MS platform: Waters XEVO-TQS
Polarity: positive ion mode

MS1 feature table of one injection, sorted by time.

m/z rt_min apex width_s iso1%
82.963 12.50 2.2e6 8 -
314.981 12.50 2.0e6 8 -
316.453 12.52 5.0e6 19 -
317.093 12.52 4.7e6 13 -
315.557 12.52 4.6e6 14 -
101.524 12.52 3.7e6 7 -
316.517 12.52 2.8e6 7 -
57.617 12.52 2.8e6 18 -
174.170 12.52 2.8e6 10 -
82.835 12.52 2.6e6 4 -
315.749 12.53 7.8e6 19 -
102.036 12.53 5.5e6 23 -
102.292 12.53 5.2e6 20 -
173.850 12.53 3.8e6 38 -
280.930 12.53 3.7e6 17 -
317.157 12.53 3.6e6 15 -
281.058 12.53 3.5e6 7 -
173.786 12.53 3.4e6 41 -
280.674 12.53 3.2e6 13 -
57.809 12.53 3.0e6 12 -
316.645 12.53 3.0e6 8 -
134.807 12.53 3.0e6 8 -
100.244 12.53 2.7e6 5 -
281.187 12.53 2.6e6 11 -
315.621 12.55 7.2e6 18 -
101.844 12.55 5.6e6 16 -
306.084 12.55 5.3e6 39 -
280.866 12.55 4.3e6 23 -
123.094 12.55 3.1e6 18 -
101.588 12.55 3.1e6 20 -
531.959 12.55 3.0e6 12 -
100.180 12.55 2.8e6 6 -
531.318 12.57 3.6e6 12 -
531.767 12.57 3.3e6 21 -
99.924 12.57 3.2e6 12 -
123.158 12.57 3.0e6 21 -
140.183 12.57 2.5e6 8 -
109.141 12.57 2.4e6 8 -
140.119 12.57 2.4e6 10 -
496.628 12.57 2.3e6 5 -
181.082 12.58 5.8e6 43 -
305.701 12.58 4.7e6 51 -
57.681 12.58 3.4e6 16 -
139.863 12.58 3.4e6 25 -
118.998 12.58 3.3e6 23 -
240.159 12.58 3.2e6 19 -
553.080 12.58 3.1e6 4 -
208.989 12.58 3.0e6 13 -
539.831 12.60 4.3e6 68 -
540.535 12.60 3.6e6 64 -
134.999 12.60 3.4e6 23 -
181.403 12.60 3.1e6 32 -
240.287 12.60 3.0e6 6 -
103.188 12.60 2.5e6 7 -
306.213 12.62 4.8e6 49 -
133.143 12.62 4.1e6 48 -
99.988 12.62 3.2e6 16 -
240.351 12.62 2.7e6 14 -
151.832 12.63 9.3e6 53 -
152.024 12.63 9.1e6 39 -
152.216 12.63 7.7e6 55 -
305.893 12.63 6.1e6 66 -
427.630 12.63 3.0e6 16 -
116.885 12.63 2.7e6 18 -
132.567 12.63 2.6e6 16 -
120.918 12.63 2.4e6 8 -
146.776 12.63 2.2e6 10 -
151.896 12.65 9.4e6 52 -
151.640 12.65 9.1e6 49 -
152.152 12.65 8.3e6 61 -
151.576 12.65 7.6e6 39 -
151.512 12.65 6.4e6 56 -
152.280 12.65 6.2e6 49 -
180.890 12.65 6.1e6 33 -
181.275 12.65 5.3e6 42 -
240.031 12.65 4.3e6 19 -
96.596 12.65 3.0e6 5 -
279.458 12.65 2.9e6 23 -
311.973 12.65 2.5e6 10 -
176.858 12.65 2.5e6 16 -
88.979 12.65 2.4e6 11 -
88.851 12.65 2.3e6 10 -
374.314 12.65 2.1e6 10 -
181.339 12.67 5.8e6 26 -
563.833 12.67 3.6e6 16 -
139.671 12.67 3.2e6 13 -
373.994 12.67 2.9e6 5 -
89.107 12.67 2.8e6 10 -
180.826 12.68 6.0e6 29 -
134.871 12.68 3.7e6 43 -
279.714 12.68 3.4e6 10 -
181.018 12.70 7.7e6 26 -
180.954 12.70 7.1e6 29 -
305.828 12.70 5.8e6 56 -
174.106 12.70 3.6e6 39 -
209.053 12.70 3.4e6 25 -
167.321 12.70 3.2e6 7 -
280.995 12.70 3.1e6 16 -
577.466 12.70 2.9e6 26 -
239.775 12.70 2.8e6 14 -
88.659 12.70 2.3e6 12 -
180.634 12.72 4.9e6 48 -
240.223 12.72 3.3e6 20 -
55.760 12.72 3.2e6 36 -
135.255 12.72 2.7e6 7 -
531.703 12.72 2.7e6 11 -
181.531 12.72 2.7e6 8 -
499.188 12.72 2.5e6 10 -
173.530 12.72 2.5e6 6 -
306.021 12.73 5.5e6 48 -
239.903 12.73 3.9e6 18 -
180.570 12.73 3.9e6 23 -
325.094 12.73 3.3e6 9 -
117.013 12.73 3.3e6 15 -
138.711 12.73 3.3e6 14 -
577.402 12.73 3.2e6 11 -
117.141 12.73 2.9e6 22 -
428.078 12.73 2.8e6 8 -
116.949 12.73 2.7e6 5 -
146.904 12.73 2.6e6 11 -
498.932 12.73 2.3e6 8 -
58.193 12.75 3.5e6 8 -
240.095 12.75 3.2e6 18 -
136.215 12.75 2.6e6 15 -
180.698 12.77 4.4e6 39 -
239.839 12.77 3.7e6 18 -
152.472 12.77 3.3e6 39 -
239.967 12.77 3.2e6 21 -
176.730 12.77 3.0e6 8 -
118.613 12.77 3.0e6 11 -
532.023 12.77 2.8e6 8 -
280.802 12.77 2.2e6 5 -
180.762 12.78 5.6e6 41 -
305.956 12.78 5.2e6 65 -
181.211 12.78 5.2e6 38 -
132.695 12.78 3.9e6 51 -
174.170 12.78 3.7e6 15 -
174.042 12.78 3.6e6 40 -
312.357 12.78 2.2e6 6 -
306.276 12.80 4.3e6 35 -
305.764 12.80 4.2e6 61 -
133.015 12.80 3.8e6 71 -
312.165 12.80 3.3e6 19 -
540.919 12.80 3.0e6 11 -
99.156 12.80 2.6e6 9 -
151.704 12.82 8.2e6 58 -
151.448 12.82 5.9e6 55 -
135.895 12.82 3.3e6 9 -
134.615 12.82 2.8e6 19 -
181.146 12.83 5.7e6 63 -
173.914 12.83 3.7e6 53 -
124.566 12.83 2.8e6 10 -
498.996 12.83 2.7e6 9 -
57.745 12.83 2.7e6 20 -
208.925 12.83 2.4e6 17 -
164.953 12.83 2.4e6 8 -
59.857 12.83 2.2e6 14 -
621.822 12.83 2.1e6 6 -
173.978 12.85 4.2e6 38 -
176.986 12.85 3.8e6 50 -
173.658 12.85 3.5e6 38 -
119.254 12.85 3.2e6 17 -
208.861 12.85 2.2e6 6 -
578.298 12.87 9.3e6 18 -
577.722 12.87 8.7e6 22 -
577.658 12.87 6.4e6 21 -
578.618 12.87 5.9e6 14 -
578.490 12.87 5.8e6 20 -
564.665 12.87 4.1e6 14 -
182.427 12.87 4.0e6 48 -
134.679 12.87 3.7e6 39 -
323.174 12.87 3.4e6 13 -
579.130 12.87 3.4e6 12 -
579.322 12.87 3.3e6 14 -
173.722 12.87 3.1e6 36 -
325.286 12.87 3.0e6 14 -
100.116 12.87 2.9e6 6 -
135.063 12.87 2.9e6 27 -
146.648 12.87 2.8e6 13 -
166.553 12.87 2.2e6 9 -
578.426 12.88 7.9e6 19 -
578.554 12.88 6.2e6 13 -
578.746 12.88 5.0e6 14 -
554.744 12.88 4.0e6 23 -
579.194 12.88 3.9e6 13 -
540.727 12.88 3.9e6 28 -
176.858 12.88 3.5e6 16 -
564.793 12.88 3.4e6 21 -
88.979 12.88 3.2e6 9 -
498.612 12.88 3.1e6 8 -
58.065 12.88 2.7e6 23 -
579.066 12.90 3.5e6 10 -
499.124 12.90 3.4e6 10 -
56.208 12.90 3.3e6 37 -
579.450 12.90 3.3e6 9 -
531.959 12.90 2.7e6 11 -
498.868 12.90 2.7e6 4 -
279.970 12.90 2.6e6 14 -
579.002 12.92 4.5e6 12 -
578.682 12.92 4.5e6 12 -
578.874 12.92 4.3e6 13 -
177.050 12.92 3.6e6 38 -
176.922 12.92 3.6e6 29 -
82.963 12.92 3.4e6 6 -
564.153 12.92 3.1e6 7 -
540.535 12.93 5.3e6 62 -
578.810 12.93 4.1e6 14 -
577.594 12.93 4.1e6 40 -
338.855 12.93 3.6e6 11 -
561.529 12.93 3.1e6 11 -
96.788 12.93 2.9e6 16 -
117.077 12.93 2.7e6 5 -
134.935 12.93 2.6e6 4 -
499.060 12.93 2.5e6 8 -
314.917 12.93 2.2e6 5 -
135.959 12.95 3.5e6 11 -
579.258 12.95 3.1e6 13 -
325.030 12.95 3.0e6 12 -
579.386 12.95 2.9e6 8 -
324.646 12.95 2.9e6 7 -
427.630 12.95 2.8e6 7 -
99.796 12.95 2.6e6 9 -
427.694 12.95 2.6e6 9 -
622.078 12.95 2.4e6 15 -
55.696 12.97 3.6e6 32 -
208.861 12.97 3.5e6 8 -
325.222 12.97 3.1e6 5 -
208.797 12.97 2.3e6 9 -
55.952 12.98 4.2e6 114 -
132.631 12.98 4.0e6 19 -
88.787 12.98 3.3e6 11 -
96.724 12.98 3.2e6 10 -
322.790 13.00 3.7e6 19 -
147.032 13.00 2.9e6 18 -
428.270 13.00 2.8e6 7 -
100.052 13.00 2.6e6 9 -
305.636 13.02 6.4e6 27 -
254.304 13.02 4.4e6 28 -
152.344 13.02 3.5e6 48 -
132.567 13.02 2.7e6 13 -
427.886 13.02 2.7e6 9 -
149.720 13.03 4.7e6 20 -
324.902 13.03 3.7e6 10 -
578.938 13.03 3.6e6 14 -
154.072 13.03 3.2e6 9 -
554.680 13.05 4.7e6 46 -
254.368 13.05 4.4e6 24 -
312.357 13.05 3.3e6 10 -
109.013 13.05 3.1e6 13 -
146.776 13.05 3.0e6 9 -
322.598 13.05 2.6e6 12 -
195.420 13.07 5.5e6 29 -
194.588 13.07 4.9e6 32 -
312.037 13.07 3.6e6 32 -
323.046 13.07 3.6e6 31 -
136.023 13.07 3.0e6 17 -
322.726 13.07 3.0e6 17 -
209.245 13.07 2.9e6 8 -
134.231 13.07 2.6e6 9 -
564.793 13.07 2.4e6 10 -
316.133 13.08 5.4e6 21 -
316.261 13.08 5.4e6 17 -
253.664 13.08 4.3e6 24 -
322.918 13.08 3.9e6 28 -
181.339 13.08 3.6e6 7 -
55.888 13.08 3.4e6 14 -
306.276 13.08 3.2e6 9 -
374.442 13.08 3.1e6 17 -
315.749 13.10 4.9e6 21 -
322.982 13.10 3.9e6 27 -
324.774 13.10 3.5e6 7 -
427.758 13.10 2.9e6 15 -
154.200 13.10 2.8e6 13 -
166.681 13.10 2.7e6 9 -
316.197 13.12 6.0e6 22 -
253.792 13.12 5.1e6 23 -
254.112 13.12 5.0e6 24 -
554.872 13.12 4.4e6 15 -
254.432 13.12 3.7e6 16 -
300.836 13.12 3.2e6 9 -
497.076 13.12 2.9e6 11 -
97.236 13.12 2.7e6 13 -
166.617 13.12 2.4e6 14 -
195.228 13.13 9.3e6 28 -
253.984 13.13 6.2e6 23 -
254.240 13.13 5.5e6 23 -
253.856 13.13 5.3e6 30 -
253.728 13.13 4.8e6 26 -
82.963 13.13 4.0e6 7 -
316.389 13.13 3.8e6 23 -
531.959 13.13 3.4e6 10 -
147.096 13.13 3.1e6 7 -
149.464 13.13 3.1e6 9 -
64.849 13.13 2.7e6 9 -
83.219 13.13 2.7e6 6 -
118.934 13.13 2.6e6 17 -
622.014 13.13 2.6e6 7 -
194.780 13.15 9.0e6 26 -
195.356 13.15 8.2e6 25 -
253.920 13.15 5.9e6 25 -
254.176 13.15 5.6e6 28 -
316.069 13.15 5.2e6 24 -
316.325 13.15 5.1e6 22 -
315.685 13.15 4.5e6 20 -
99.988 13.15 4.3e6 7 -
149.912 13.15 3.8e6 32 -
428.078 13.15 3.4e6 15 -
323.174 13.15 3.3e6 10 -
58.065 13.15 2.9e6 8 -
316.005 13.17 6.8e6 17 -
315.621 13.17 5.7e6 22 -
315.813 13.17 5.4e6 23 -
315.877 13.17 5.1e6 20 -
118.870 13.17 2.8e6 5 -
176.730 13.17 2.6e6 9 -
82.643 13.17 2.5e6 9 -
194.844 13.18 8.8e6 28 -
120.598 13.18 7.6e6 50 -
149.400 13.18 5.6e6 61 -
120.470 13.18 5.6e6 52 -
315.941 13.18 5.1e6 23 -
138.967 13.18 4.5e6 97 -
322.854 13.18 3.8e6 26 -
539.831 13.18 3.1e6 5 -
118.742 13.18 2.8e6 15 -
121.110 13.20 7.7e6 61 -
194.652 13.20 6.4e6 34 -
149.848 13.20 4.6e6 33 -
98.836 13.20 4.0e6 8 -
554.808 13.20 3.9e6 116 -
149.528 13.20 3.6e6 10 -
498.676 13.20 3.3e6 7 -
209.117 13.20 3.2e6 10 -
499.124 13.20 2.8e6 8 -
254.048 13.22 5.7e6 21 -
149.656 13.22 3.9e6 21 -
133.975 13.22 3.4e6 15 -
83.091 13.22 3.0e6 7 -
427.694 13.22 2.8e6 16 -
59.985 13.22 2.5e6 9 -
176.986 13.23 4.4e6 5 -
56.208 13.23 3.6e6 19 -
564.217 13.23 3.5e6 7 -
195.484 13.23 3.3e6 18 -
147.032 13.23 3.2e6 19 -
300.900 13.25 4.9e6 42 -
300.964 13.25 4.6e6 20 -
496.628 13.25 3.8e6 21 -
100.116 13.25 3.7e6 22 -
531.703 13.25 3.5e6 21 -
96.596 13.25 3.2e6 9 -
64.657 13.25 3.2e6 12 -
194.716 13.27 8.5e6 32 -
58.449 13.27 4.4e6 31 -
540.791 13.27 4.3e6 29 -
622.206 13.27 3.7e6 8 -
124.630 13.27 3.5e6 18 -
119.062 13.27 3.3e6 21 -
136.023 13.27 3.2e6 9 -
209.181 13.27 2.9e6 6 -
577.530 13.27 2.5e6 11 -
426.670 13.28 4.5e6 61 -
138.583 13.28 4.3e6 39 -
214.237 13.28 3.2e6 9 -
82.771 13.28 3.1e6 8 -
100.052 13.28 3.0e6 8 -
96.660 13.28 2.9e6 8 -
83.155 13.28 2.7e6 5 -
120.854 13.30 9.0e6 51 -
177.178 13.30 4.3e6 65 -
300.580 13.30 2.9e6 18 -
98.772 13.30 2.5e6 7 -
540.471 13.32 5.5e6 81 -
563.705 13.32 4.5e6 64 -
563.769 13.32 4.2e6 42 -
121.238 13.33 6.5e6 30 -
132.823 13.33 4.2e6 60 -
499.060 13.33 3.8e6 12 -
300.644 13.33 3.6e6 14 -
540.599 13.33 3.4e6 9 -
97.172 13.33 3.1e6 8 -
149.592 13.35 3.8e6 32 -
427.630 13.35 3.7e6 21 -
497.652 13.35 3.2e6 13 -
374.506 13.35 3.2e6 6 -
177.242 13.35 3.1e6 11 -
479.346 13.35 3.1e6 10 -
97.044 13.35 3.0e6 7 -
428.142 13.35 2.6e6 9 -
300.708 13.37 3.8e6 30 -
89.107 13.37 3.5e6 11 -
82.643 13.37 2.9e6 19 -
564.793 13.37 2.8e6 12 -
121.174 13.38 9.4e6 64 -
152.728 13.38 8.0e6 68 -
149.784 13.38 4.2e6 32 -
139.287 13.38 3.6e6 25 -
64.849 13.38 3.6e6 7 -
564.345 13.38 2.9e6 9 -
146.712 13.38 2.8e6 5 -
